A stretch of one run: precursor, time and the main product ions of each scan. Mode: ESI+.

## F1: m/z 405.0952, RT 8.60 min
#;m/z;relative abundance
1;213.139;78
2;255.177;47
3;271.139;55
4;273.180;59
5;313.179;30
6;327.209;41
7;345.193;52
8;367.247;36
9;385.244;100
10;386.207;37

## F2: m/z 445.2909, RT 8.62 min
#;m/z;relative abundance
1;324.349;22
2;355.133;18
3;369.189;13
4;385.203;55
5;386.224;24
6;425.234;14
7;426.145;41
8;427.202;38
9;428.181;100
10;429.116;29

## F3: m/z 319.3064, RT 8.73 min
#;m/z;relative abundance
1;217.049;7
2;231.034;42
3;249.065;10
4;257.137;8
5;265.095;8
6;267.012;18
7;283.089;86
8;284.109;16
9;301.103;100
10;302.074;11

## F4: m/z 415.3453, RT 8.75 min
#;m/z;relative abundance
1;115.145;6
2;119.114;100
3;120.072;6
4;133.038;30
5;247.087;11
6;277.063;11
7;295.037;50
8;396.124;14
9;397.171;26
10;398.173;10

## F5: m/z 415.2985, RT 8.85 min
#;m/z;relative abundance
1;119.115;100
2;133.047;24
3;272.137;16
4;283.048;16
5;295.021;51
6;351.093;19
7;395.205;80
8;396.184;52
9;397.175;67
10;398.261;17

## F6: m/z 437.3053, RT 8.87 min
#;m/z;relative abundance
1;255.165;33
2;287.177;63
3;303.000;30
4;372.038;70
5;401.167;27
6;418.039;100
7;419.052;37
8;420.070;25
9;420.668;26
10;421.263;28

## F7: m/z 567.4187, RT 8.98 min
#;m/z;relative abundance
1;513.069;11
2;522.203;12
3;531.069;54
4;532.050;32
5;533.110;9
6;544.964;8
7;548.173;30
8;549.086;100
9;550.111;37
10;551.192;13

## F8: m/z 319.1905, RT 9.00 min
#;m/z;relative abundance
1;231.026;40
2;249.032;14
3;257.041;11
4;265.089;12
5;267.026;22
6;282.286;11
7;283.091;100
8;299.092;11
9;300.281;16
10;301.079;97

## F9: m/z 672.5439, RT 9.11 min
#;m/z;relative abundance
1;319.139;9
2;419.271;59
3;420.213;17
4;507.271;100
5;508.290;28
6;584.244;16
7;585.258;10
8;592.305;8
9;636.296;12
10;654.335;13

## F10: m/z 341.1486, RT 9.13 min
#;m/z;relative abundance
1;137.167;6
2;184.146;6
3;186.208;82
4;198.241;4
5;200.153;100
6;201.197;11
7;225.033;4
8;321.071;6
9;323.195;8
10;324.222;4

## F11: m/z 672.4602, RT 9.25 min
#;m/z;relative abundance
1;419.269;24
2;421.285;36
3;505.275;100
4;506.304;28
5;507.289;32
6;584.256;15
7;652.285;20
8;653.151;36
9;654.174;24
10;655.254;19

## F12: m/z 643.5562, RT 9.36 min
#;m/z;relative abundance
1;288.058;14
2;306.071;12
3;338.215;6
4;482.290;5
5;494.288;8
6;599.284;35
7;600.242;10
8;625.265;100
9;626.229;37
10;627.218;7

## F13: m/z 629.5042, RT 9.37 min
#;m/z;relative abundance
1;257.035;11
2;275.041;23
3;292.055;31
4;524.227;17
5;575.217;13
6;593.190;16
7;601.212;11
8;611.267;100
9;612.256;49
10;613.219;25

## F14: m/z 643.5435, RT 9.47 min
#;m/z;relative abundance
1;288.041;15
2;289.045;5
3;306.059;9
4;482.197;5
5;495.234;4
6;599.294;25
7;600.282;7
8;625.258;100
9;626.196;28
10;627.183;6

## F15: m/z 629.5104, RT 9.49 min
#;m/z;relative abundance
1;421.227;14
2;529.132;29
3;530.176;16
4;575.296;18
5;576.210;13
6;593.225;75
7;594.219;26
8;610.130;23
9;611.310;100
10;612.238;46

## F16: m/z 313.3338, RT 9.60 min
#;m/z;relative abundance
1;171.107;17
2;211.130;21
3;227.119;43
4;228.125;42
5;253.126;29
6;257.069;20
7;267.165;100
8;268.200;18
9;277.166;22
10;295.135;52

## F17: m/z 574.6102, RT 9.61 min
#;m/z;relative abundance
1;320.203;8
2;334.166;4
3;433.267;35
4;434.238;10
5;447.331;10
6;460.298;10
7;519.274;4
8;546.352;100
9;547.362;37
10;556.363;3

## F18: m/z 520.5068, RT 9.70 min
#;m/z;relative abundance
1;184.043;100
2;185.112;4
3;502.279;81
4;503.322;24

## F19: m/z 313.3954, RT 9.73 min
#;m/z;relative abundance
1;171.108;27
2;227.174;71
3;228.154;35
4;229.169;24
5;253.134;41
6;257.118;41
7;267.124;100
8;277.167;30
9;295.152;74
10;296.259;51

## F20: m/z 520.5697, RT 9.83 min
#;m/z;relative abundance
1;184.027;23
2;502.279;100
3;503.291;33
4;504.292;6

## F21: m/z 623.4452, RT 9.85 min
#;m/z;relative abundance
1;299.171;11
2;348.137;11
3;349.100;100
4;419.172;64
5;469.136;48
6;576.194;14
7;577.145;9
8;604.282;10
9;605.262;14
10;621.376;56

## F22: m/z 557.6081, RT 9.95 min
#;m/z;relative abundance
1;401.391;6
2;415.381;12
3;433.360;6
4;459.336;6
5;487.377;7
6;503.399;14
7;521.424;100
8;522.411;38
9;539.389;90
10;540.359;33

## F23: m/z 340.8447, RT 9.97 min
#;m/z;relative abundance
1;155.153;100
2;186.212;87
3;199.118;10
4;227.063;9
5;228.953;9
6;275.182;9
7;296.311;37
8;310.117;10
9;321.116;20
10;323.198;45

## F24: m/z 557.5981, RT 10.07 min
#;m/z;relative abundance
1;171.134;20
2;327.179;23
3;353.145;100
4;482.082;17
5;510.147;13
6;538.279;17
7;539.298;34
8;540.059;12
9;540.280;21
10;541.276;21

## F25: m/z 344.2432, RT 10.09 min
#;m/z;relative abundance
1;120.108;100
2;186.193;34
3;240.221;24
4;268.272;17
5;296.230;17
6;300.335;64
7;325.170;34
8;327.172;33
9;333.763;21
10;342.376;23

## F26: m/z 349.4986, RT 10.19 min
#;m/z;relative abundance
1;195.068;100
2;196.041;17
3;319.180;31
4;320.229;5
5;330.957;4
6;332.163;5

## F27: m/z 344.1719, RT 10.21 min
#;m/z;relative abundance
1;184.208;29
2;186.229;100
3;187.214;20
4;202.124;13
5;240.229;8
6;273.073;7
7;284.302;24
8;288.044;15
9;324.202;7
10;325.068;7

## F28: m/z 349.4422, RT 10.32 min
#;m/z;relative abundance
1;140.030;13
2;144.062;20
3;188.033;49
4;195.065;21
5;200.051;13
6;214.086;20
7;318.184;15
8;319.181;11
9;330.142;100
10;331.140;39

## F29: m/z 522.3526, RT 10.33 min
#;m/z;relative abundance
1;184.024;100
2;185.002;7
3;504.290;96
4;505.290;28
5;506.271;4

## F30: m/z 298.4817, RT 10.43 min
#;m/z;relative abundance
1;119.053;13
2;135.020;18
3;163.013;25
4;198.991;15
5;229.116;16
6;230.928;24
7;277.149;22
8;278.188;100
9;281.032;78
10;281.991;18

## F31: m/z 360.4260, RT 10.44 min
#;m/z;relative abundance
1;156.035;3
2;170.087;4
3;175.137;12
4;177.114;7
5;186.061;9
6;205.102;5
7;332.179;35
8;333.169;5
9;342.165;100
10;343.165;24

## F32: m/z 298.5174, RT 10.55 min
#;m/z;relative abundance
1;111.140;25
2;158.137;56
3;187.128;22
4;191.057;22
5;227.050;19
6;242.097;26
7;254.183;21
8;278.149;62
9;279.162;100
10;281.055;63

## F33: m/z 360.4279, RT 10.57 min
#;m/z;relative abundance
1;170.120;6
2;175.070;11
3;177.142;6
4;186.107;6
5;205.165;6
6;314.092;5
7;324.364;26
8;332.168;44
9;342.150;100
10;343.121;10

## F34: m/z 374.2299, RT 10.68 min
#;m/z;relative abundance
1;170.050;11
2;175.129;21
3;177.100;7
4;184.059;6
5;200.056;10
6;205.145;6
7;346.216;26
8;347.231;7
9;356.184;100
10;357.196;28

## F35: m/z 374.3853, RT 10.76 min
#;m/z;relative abundance
1;144.079;5
2;170.068;7
3;175.139;17
4;177.120;5
5;200.076;9
6;205.173;6
7;346.199;26
8;347.196;6
9;356.197;100
10;357.191;24

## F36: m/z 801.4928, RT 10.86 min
#;m/z;relative abundance
1;398.142;6
2;428.054;9
3;637.189;12
4;638.218;9
5;740.377;7
6;741.311;30
7;742.324;17
8;770.326;100
9;771.275;91
10;772.254;28

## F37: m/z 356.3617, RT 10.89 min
#;m/z;relative abundance
1;144.061;16
2;184.072;14
3;213.175;36
4;288.173;17
5;300.105;25
6;302.137;100
7;303.134;22
8;314.127;65
9;326.167;19
10;338.176;19

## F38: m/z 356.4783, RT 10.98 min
#;m/z;relative abundance
1;144.030;21
2;173.131;17
3;213.088;40
4;214.058;18
5;248.078;15
6;302.125;100
7;303.156;22
8;314.112;40
9;326.211;26
10;338.143;18

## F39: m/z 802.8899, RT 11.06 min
#;m/z;relative abundance
1;400.109;8
2;430.087;22
3;637.138;11
4;638.173;7
5;741.298;20
6;742.267;8
7;770.323;100
8;771.279;85
9;772.266;31
10;773.290;33

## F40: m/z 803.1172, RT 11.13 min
#;m/z;relative abundance
1;400.143;11
2;428.127;10
3;430.128;30
4;637.139;9
5;741.285;19
6;742.280;10
7;770.334;79
8;771.268;100
9;772.282;36
10;773.265;41

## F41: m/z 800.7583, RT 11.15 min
#;m/z;relative abundance
1;427.171;6
2;637.149;9
3;638.158;8
4;740.314;9
5;741.273;21
6;742.308;6
7;768.420;10
8;770.316;100
9;771.276;66
10;772.310;8

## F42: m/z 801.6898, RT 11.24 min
#;m/z;relative abundance
1;427.146;7
2;428.162;7
3;637.170;24
4;638.157;20
5;639.170;8
6;741.345;17
7;769.366;7
8;770.296;100
9;771.272;67
10;772.279;21

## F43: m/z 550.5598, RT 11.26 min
#;m/z;relative abundance
1;236.054;100
2;237.056;11
3;238.065;10
4;272.112;3
5;294.093;15
6;448.402;5
7;504.317;7
8;532.295;5

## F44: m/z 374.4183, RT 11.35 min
#;m/z;relative abundance
1;144.053;6
2;170.052;3
3;175.147;17
4;177.125;6
5;184.044;6
6;200.060;8
7;346.206;34
8;347.192;5
9;356.191;100
10;357.182;23

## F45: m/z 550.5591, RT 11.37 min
#;m/z;relative abundance
1;236.072;100
2;237.050;16
3;238.099;14
4;393.158;24
5;405.329;11
6;502.979;15
7;531.483;12
8;532.280;14
9;533.183;33
10;534.321;12

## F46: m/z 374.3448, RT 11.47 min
#;m/z;relative abundance
1;170.109;7
2;175.142;16
3;177.162;7
4;184.096;5
5;200.038;9
6;328.238;4
7;346.170;29
8;347.184;4
9;356.177;100
10;357.190;23

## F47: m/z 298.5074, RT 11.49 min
#;m/z;relative abundance
1;134.928;33
2;158.147;83
3;189.116;56
4;213.147;100
5;239.043;66
6;240.991;44
7;260.772;39
8;277.803;96
9;280.202;67
10;281.071;72

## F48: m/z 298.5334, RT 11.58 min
#;m/z;relative abundance
1;191.084;32
2;230.928;23
3;238.959;24
4;251.230;25
5;252.991;17
6;254.178;18
7;270.340;30
8;278.997;28
9;279.338;40
10;281.036;100

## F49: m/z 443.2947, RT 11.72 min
#;m/z;relative abundance
1;261.073;69
2;311.265;89
3;325.299;50
4;329.045;19
5;397.060;29
6;405.204;57
7;407.225;36
8;423.306;100
9;424.273;39
10;425.212;72

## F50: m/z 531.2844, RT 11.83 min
#;m/z;relative abundance
1;349.133;43
2;411.338;45
3;427.147;31
4;433.009;44
5;443.058;23
6;511.272;100
7;512.247;67
8;513.220;42
9;514.301;38
10;515.238;23

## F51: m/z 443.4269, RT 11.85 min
#;m/z;relative abundance
1;261.133;22
2;311.206;49
3;397.047;31
4;407.271;19
5;419.153;16
6;423.237;46
7;424.076;24
8;425.237;100
9;426.281;60
10;427.302;23

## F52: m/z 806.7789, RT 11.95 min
#;m/z;relative abundance
1;266.060;10
2;384.156;90
3;385.107;23
4;386.115;5
5;402.188;8
6;545.193;42
7;546.208;11
8;645.235;100
9;646.241;32
10;647.247;5

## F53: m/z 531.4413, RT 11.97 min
#;m/z;relative abundance
1;310.031;53
2;349.130;48
3;454.147;56
4;473.058;41
5;485.241;38
6;486.098;93
7;491.193;45
8;512.259;100
9;513.119;75
10;515.162;50

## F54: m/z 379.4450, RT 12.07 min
#;m/z;relative abundance
1;145.118;34
2;159.120;22
3;185.071;25
4;199.100;36
5;239.133;27
6;253.158;91
7;254.153;24
8;255.163;26
9;295.198;84
10;309.222;100

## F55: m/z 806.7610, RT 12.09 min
#;m/z;relative abundance
1;266.112;12
2;284.123;5
3;384.126;76
4;385.145;22
5;402.189;7
6;545.216;38
7;546.158;15
8;645.242;100
9;646.224;31
10;647.191;7

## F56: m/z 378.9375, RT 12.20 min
#;m/z;relative abundance
1;157.088;63
2;159.092;97
3;160.081;17
4;171.101;100
5;172.068;17
6;185.122;20
7;197.076;41
8;251.130;35
9;253.166;64
10;293.178;39

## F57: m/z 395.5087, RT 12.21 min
#;m/z;relative abundance
1;251.143;30
2;269.191;41
3;293.196;29
4;294.230;14
5;307.218;19
6;311.184;100
7;312.193;20
8;325.202;19
9;377.284;91
10;378.233;22

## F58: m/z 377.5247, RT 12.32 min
#;m/z;relative abundance
1;157.039;85
2;159.072;100
3;171.121;73
4;173.132;26
5;197.107;59
6;251.104;52
7;253.152;66
8;293.160;33
9;348.193;24
10;358.140;55

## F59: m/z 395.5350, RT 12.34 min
#;m/z;relative abundance
1;199.150;7
2;251.119;12
3;269.143;37
4;271.126;10
5;293.139;16
6;307.184;18
7;311.194;69
8;325.189;9
9;377.279;100
10;378.352;19

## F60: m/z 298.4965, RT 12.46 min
#;m/z;relative abundance
1;111.116;63
2;207.084;53
3;209.055;81
4;213.991;51
5;214.964;100
6;222.928;65
7;239.991;57
8;251.897;56
9;261.306;51
10;279.111;76

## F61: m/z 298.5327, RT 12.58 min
#;m/z;relative abundance
1;131.058;96
2;183.178;32
3;192.959;52
4;197.149;35
5;237.051;37
6;238.053;25
7;243.053;45
8;263.178;27
9;279.221;100
10;281.051;69

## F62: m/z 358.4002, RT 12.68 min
#;m/z;relative abundance
1;128.089;8
2;154.096;13
3;175.149;13
4;177.124;13
5;184.093;10
6;205.192;10
7;330.222;82
8;331.210;19
9;340.172;100
10;341.175;26

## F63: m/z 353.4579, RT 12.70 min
#;m/z;relative abundance
1;221.157;29
2;269.017;32
3;306.367;25
4;319.178;29
5;332.005;22
6;333.215;24
7;333.899;32
8;334.137;100
9;335.208;91
10;336.179;26

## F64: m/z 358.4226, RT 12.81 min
#;m/z;relative abundance
1;128.069;8
2;154.072;11
3;168.044;7
4;175.162;9
5;177.106;10
6;184.117;8
7;205.194;14
8;330.207;55
9;340.195;100
10;341.212;10

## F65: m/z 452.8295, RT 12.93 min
#;m/z;relative abundance
1;184.219;6
2;312.337;100
3;313.336;22

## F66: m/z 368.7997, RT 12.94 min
#;m/z;relative abundance
1;123.054;15
2;211.110;14
3;217.084;13
4;229.141;16
5;241.147;19
6;307.334;18
7;324.314;100
8;334.085;18
9;349.181;22
10;367.219;14

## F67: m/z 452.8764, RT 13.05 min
#;m/z;relative abundance
1;295.101;7
2;309.144;18
3;310.305;10
4;312.359;100
5;313.333;24
6;325.149;11
7;411.115;18
8;413.220;19
9;432.360;7
10;432.841;7

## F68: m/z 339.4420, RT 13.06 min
#;m/z;relative abundance
1;195.156;8
2;213.116;9
3;223.137;8
4;227.150;9
5;241.165;12
6;255.166;11
7;269.193;9
8;303.317;36
9;321.277;100
10;322.301;24

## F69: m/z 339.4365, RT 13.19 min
#;m/z;relative abundance
1;139.092;15
2;149.145;25
3;186.226;36
4;241.036;23
5;255.087;22
6;297.128;18
7;303.363;38
8;321.345;100
9;322.292;40
10;331.303;14

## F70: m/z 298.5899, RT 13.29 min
#;m/z;relative abundance
1;133.990;25
2;147.084;27
3;198.948;75
4;213.136;27
5;243.040;57
6;253.084;27
7;279.190;23
8;281.035;100
9;281.245;30
10;282.231;41

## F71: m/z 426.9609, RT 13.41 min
#;m/z;relative abundance
1;283.186;11
2;285.154;18
3;301.116;8
4;309.235;23
5;313.224;13
6;365.307;8
7;391.297;18
8;407.221;17
9;408.222;14
10;409.280;100

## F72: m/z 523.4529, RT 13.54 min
#;m/z;relative abundance
1;211.078;100
2;246.086;28
3;266.984;35
4;396.163;44
5;463.304;56
6;477.331;28
7;479.045;43
8;504.263;38
9;505.353;80
10;506.200;40

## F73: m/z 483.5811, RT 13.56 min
#;m/z;relative abundance
1;171.002;7
2;189.045;10
3;227.076;100
4;228.140;11
5;283.207;5
6;330.120;4
7;447.435;4
8;465.365;18
9;465.719;5
10;466.406;6

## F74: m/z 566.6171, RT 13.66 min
#;m/z;relative abundance
1;341.301;83
2;342.269;22
3;385.760;10
4;387.214;100
5;387.699;46
6;388.202;52
7;388.712;16
8;389.206;5
9;507.237;9
10;509.189;8

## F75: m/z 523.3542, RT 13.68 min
#;m/z;relative abundance
1;341.235;43
2;381.178;37
3;396.119;100
4;461.331;35
5;463.308;46
6;477.212;35
7;479.233;26
8;491.169;33
9;493.095;27
10;507.177;35

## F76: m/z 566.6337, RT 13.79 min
#;m/z;relative abundance
1;312.259;10
2;312.989;6
3;327.179;19
4;357.242;6
5;435.199;7
6;507.366;6
7;519.188;6
8;548.572;13
9;549.369;7
10;551.350;100

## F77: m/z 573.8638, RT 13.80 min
#;m/z;relative abundance
1;334.962;61
2;369.267;69
3;455.360;100
4;515.440;65
5;529.383;83
6;546.451;74
7;555.236;90
8;556.366;62
9;557.375;57
10;560.272;81

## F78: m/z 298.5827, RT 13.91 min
#;m/z;relative abundance
1;168.084;86
2;173.178;44
3;199.116;31
4;213.053;31
5;240.115;30
6;250.772;35
7;253.086;32
8;279.169;40
9;281.116;100
10;282.089;34

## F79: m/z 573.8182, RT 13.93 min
#;m/z;relative abundance
1;295.248;50
2;373.281;44
3;393.220;55
4;455.257;55
5;527.254;52
6;537.327;68
7;554.306;68
8;555.380;100
9;556.196;35
10;557.371;80

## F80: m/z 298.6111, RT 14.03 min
#;m/z;relative abundance
1;164.897;67
2;168.022;59
3;199.866;45
4;252.877;58
5;253.023;45
6;256.116;80
7;270.210;52
8;273.804;46
9;279.245;57
10;281.279;100

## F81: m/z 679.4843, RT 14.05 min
#;m/z;relative abundance
1;197.006;13
2;249.021;12
3;423.142;72
4;424.157;8
5;491.285;79
6;492.299;16
7;505.308;100
8;506.328;15
9;523.277;8
10;677.427;20

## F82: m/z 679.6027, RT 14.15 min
#;m/z;relative abundance
1;423.143;53
2;491.348;90
3;492.178;24
4;505.287;95
5;506.357;21
6;645.331;34
7;660.507;20
8;661.361;35
9;662.486;21
10;677.350;100

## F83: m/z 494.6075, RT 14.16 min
#;m/z;relative abundance
1;268.288;4
2;270.308;100
3;271.291;12
4;283.155;5
5;298.359;13
6;339.116;7
7;472.272;4
8;475.510;4
9;477.262;4
10;478.578;6

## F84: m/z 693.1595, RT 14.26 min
#;m/z;relative abundance
1;211.022;10
2;227.110;6
3;249.066;16
4;250.044;4
5;309.272;6
6;437.147;34
7;438.229;5
8;505.295;100
9;506.293;19
10;691.601;4

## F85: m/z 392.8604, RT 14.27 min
#;m/z;relative abundance
1;113.140;12
2;148.985;100
3;150.054;11
4;166.991;28
5;259.937;10
6;260.323;8
7;279.048;51
8;280.039;13
9;281.023;13
10;375.290;22

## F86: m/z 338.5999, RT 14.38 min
#;m/z;relative abundance
1;121.129;9
2;123.102;8
3;135.160;11
4;149.088;9
5;163.101;8
6;254.222;9
7;303.269;87
8;304.233;14
9;321.266;100
10;322.258;19

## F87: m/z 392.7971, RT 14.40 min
#;m/z;relative abundance
1;113.111;5
2;148.982;100
3;150.005;11
4;166.970;18
5;260.178;7
6;260.758;9
7;268.131;6
8;279.058;55
9;281.190;13
10;375.349;5

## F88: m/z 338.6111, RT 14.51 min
#;m/z;relative abundance
1;123.090;9
2;125.106;8
3;149.048;18
4;163.133;8
5;191.146;8
6;212.168;6
7;296.251;9
8;303.259;86
9;321.254;100
10;322.245;11

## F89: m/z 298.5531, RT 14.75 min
#;m/z;relative abundance
1;125.085;76
2;213.084;29
3;227.021;34
4;229.209;61
5;252.928;64
6;254.960;100
7;268.209;99
8;269.303;72
9;276.022;37
10;282.271;50

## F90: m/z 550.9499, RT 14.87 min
#;m/z;relative abundance
1;298.330;100
2;299.356;23
3;343.155;6
4;393.174;9
5;413.147;5
6;461.345;5
7;489.255;8
8;532.215;5
9;533.273;4
10;535.390;15

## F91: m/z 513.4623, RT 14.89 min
#;m/z;relative abundance
1;255.135;84
2;256.174;75
3;326.993;25
4;409.469;29
5;433.211;39
6;468.112;24
7;471.102;28
8;480.266;23
9;495.291;100
10;496.222;24

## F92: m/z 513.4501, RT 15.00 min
#;m/z;relative abundance
1;255.133;31
2;283.249;19
3;327.169;42
4;443.167;15
5;471.134;17
6;477.305;16
7;495.318;100
8;496.271;46
9;497.259;21
10;511.261;89

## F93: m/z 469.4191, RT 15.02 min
#;m/z;relative abundance
1;283.088;27
2;355.029;30
3;409.301;19
4;413.196;18
5;422.243;16
6;449.203;17
7;450.307;19
8;451.276;100
9;452.296;34
10;467.182;54

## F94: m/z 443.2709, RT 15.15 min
#;m/z;relative abundance
1;159.001;49
2;247.134;53
3;261.082;74
4;385.235;98
5;396.194;55
6;397.279;56
7;399.225;62
8;424.259;63
9;425.339;100
10;427.233;52

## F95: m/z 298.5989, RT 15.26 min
#;m/z;relative abundance
1;133.084;23
2;179.021;26
3;208.084;26
4;224.927;13
5;251.834;14
6;268.211;100
7;283.852;5

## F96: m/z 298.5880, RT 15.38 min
#;m/z;relative abundance
1;186.053;100
2;241.147;57
3;252.861;8
4;255.178;36
5;268.141;7
6;268.308;8
7;280.115;44

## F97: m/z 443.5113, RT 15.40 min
#;m/z;relative abundance
1;247.135;54
2;261.047;100
3;306.792;27
4;311.310;34
5;315.113;29
6;383.340;28
7;385.272;43
8;397.319;35
9;426.310;37
10;427.204;28

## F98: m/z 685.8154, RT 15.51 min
#;m/z;relative abundance
1;431.085;43
2;490.147;43
3;494.365;42
4;501.980;45
5;515.241;94
6;612.178;42
7;615.116;68
8;619.060;52
9;641.460;89
10;683.357;100

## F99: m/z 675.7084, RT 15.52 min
#;m/z;relative abundance
1;263.098;16
2;285.104;17
3;336.125;17
4;419.151;88
5;420.116;28
6;488.210;17
7;541.287;100
8;542.222;16
9;631.264;19
10;658.451;23

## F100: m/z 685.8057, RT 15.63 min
#;m/z;relative abundance
1;354.899;41
2;419.120;44
3;435.116;34
4;437.178;42
5;504.376;86
6;515.217;45
7;519.178;100
8;614.147;61
9;623.272;26
10;648.616;28

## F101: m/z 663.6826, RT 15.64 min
#;m/z;relative abundance
1;495.274;29
2;496.255;18
3;497.265;4
4;551.271;89
5;552.287;35
6;553.254;4
7;607.311;100
8;608.290;25

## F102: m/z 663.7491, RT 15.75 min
#;m/z;relative abundance
1;495.297;25
2;496.219;17
3;497.270;4
4;549.294;5
5;551.292;83
6;552.250;27
7;553.266;5
8;607.283;100
9;608.284;27
10;609.225;4

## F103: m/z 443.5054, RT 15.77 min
#;m/z;relative abundance
1;197.178;25
2;261.122;54
3;271.113;34
4;306.802;29
5;371.118;25
6;385.263;100
7;399.200;31
8;400.142;37
9;425.261;56
10;427.296;35

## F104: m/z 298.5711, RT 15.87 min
#;m/z;relative abundance
1;119.084;36
2;193.209;12
3;245.178;33
4;252.717;13
5;253.303;29
6;255.114;11
7;256.303;24
8;278.192;100
9;280.111;6

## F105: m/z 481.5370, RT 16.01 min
#;m/z;relative abundance
1;283.150;6
2;325.184;14
3;326.132;7
4;355.180;100
5;356.180;24
6;435.228;4
7;453.360;9
8;463.272;5
9;465.278;13
10;466.243;4

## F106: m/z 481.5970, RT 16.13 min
#;m/z;relative abundance
1;227.084;11
2;265.234;14
3;283.111;47
4;325.213;19
5;355.201;100
6;399.193;10
7;435.357;15
8;462.207;14
9;463.155;15
10;465.282;73

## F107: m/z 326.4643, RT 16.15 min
#;m/z;relative abundance
1;184.236;10
2;186.195;100
3;187.192;12
4;281.084;3

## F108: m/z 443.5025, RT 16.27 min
#;m/z;relative abundance
1;189.159;26
2;257.221;29
3;261.043;57
4;365.074;27
5;385.314;100
6;401.177;26
7;424.301;29
8;425.290;65
9;426.340;48
10;427.300;93

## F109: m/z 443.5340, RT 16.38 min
#;m/z;relative abundance
1;261.070;94
2;311.139;35
3;311.363;41
4;367.258;69
5;383.239;56
6;385.263;90
7;395.962;33
8;399.232;100
9;425.275;83
10;427.373;42

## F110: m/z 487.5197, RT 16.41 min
#;m/z;relative abundance
1;217.149;23
2;264.135;69
3;303.099;35
4;305.094;100
5;315.119;28
6;429.230;62
7;441.082;30
8;468.046;23
9;471.105;25
10;485.305;71

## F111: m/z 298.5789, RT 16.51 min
#;m/z;relative abundance
1;149.146;22
2;151.084;42
3;162.927;16
4;211.053;66
5;213.178;52
6;214.806;100
7;251.962;36
8;281.124;38

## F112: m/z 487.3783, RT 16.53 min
#;m/z;relative abundance
1;264.052;33
2;305.075;72
3;334.334;31
4;418.086;31
5;426.378;29
6;429.281;100
7;441.280;35
8;470.345;30
9;471.253;50
10;485.342;52

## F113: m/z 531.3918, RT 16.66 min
#;m/z;relative abundance
1;342.348;28
2;349.137;70
3;449.446;44
4;464.178;30
5;471.236;34
6;473.266;48
7;485.282;30
8;513.414;34
9;515.205;71
10;529.403;100

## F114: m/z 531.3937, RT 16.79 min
#;m/z;relative abundance
1;305.156;44
2;349.132;87
3;350.166;31
4;411.366;41
5;473.362;54
6;485.254;33
7;513.140;23
8;514.311;24
9;515.252;42
10;529.332;100

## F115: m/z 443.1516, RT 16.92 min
#;m/z;relative abundance
1;187.093;25
2;261.139;68
3;311.259;32
4;315.094;26
5;383.287;52
6;385.242;100
7;399.204;43
8;423.149;34
9;426.204;29
10;441.263;33

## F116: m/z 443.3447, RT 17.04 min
#;m/z;relative abundance
1;227.213;36
2;261.115;100
3;367.376;43
4;385.216;45
5;397.243;40
6;399.205;85
7;424.344;39
8;425.349;36
9;427.265;39
10;441.282;38

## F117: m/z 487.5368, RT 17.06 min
#;m/z;relative abundance
1;264.118;32
2;305.091;100
3;334.317;60
4;387.086;29
5;429.211;64
6;441.314;28
7;443.172;25
8;468.291;25
9;471.288;58
10;485.355;62

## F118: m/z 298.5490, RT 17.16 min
#;m/z;relative abundance
1;152.926;16
2;184.147;76
3;211.928;76
4;223.178;66
5;254.209;27
6;256.272;28
7;257.083;16
8;268.224;100
9;270.053;31
10;278.271;14

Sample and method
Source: Fungi
MS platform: amaZon X
Preparation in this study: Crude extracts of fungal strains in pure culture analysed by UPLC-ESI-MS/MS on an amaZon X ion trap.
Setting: root endosphere isolate
Material: crude extract of pure fungal culture
Method: UPLC-ESI-MS/MS, amaZon X
Data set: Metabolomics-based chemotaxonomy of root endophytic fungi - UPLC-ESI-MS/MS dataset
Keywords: Endophytes, Fungi
Repository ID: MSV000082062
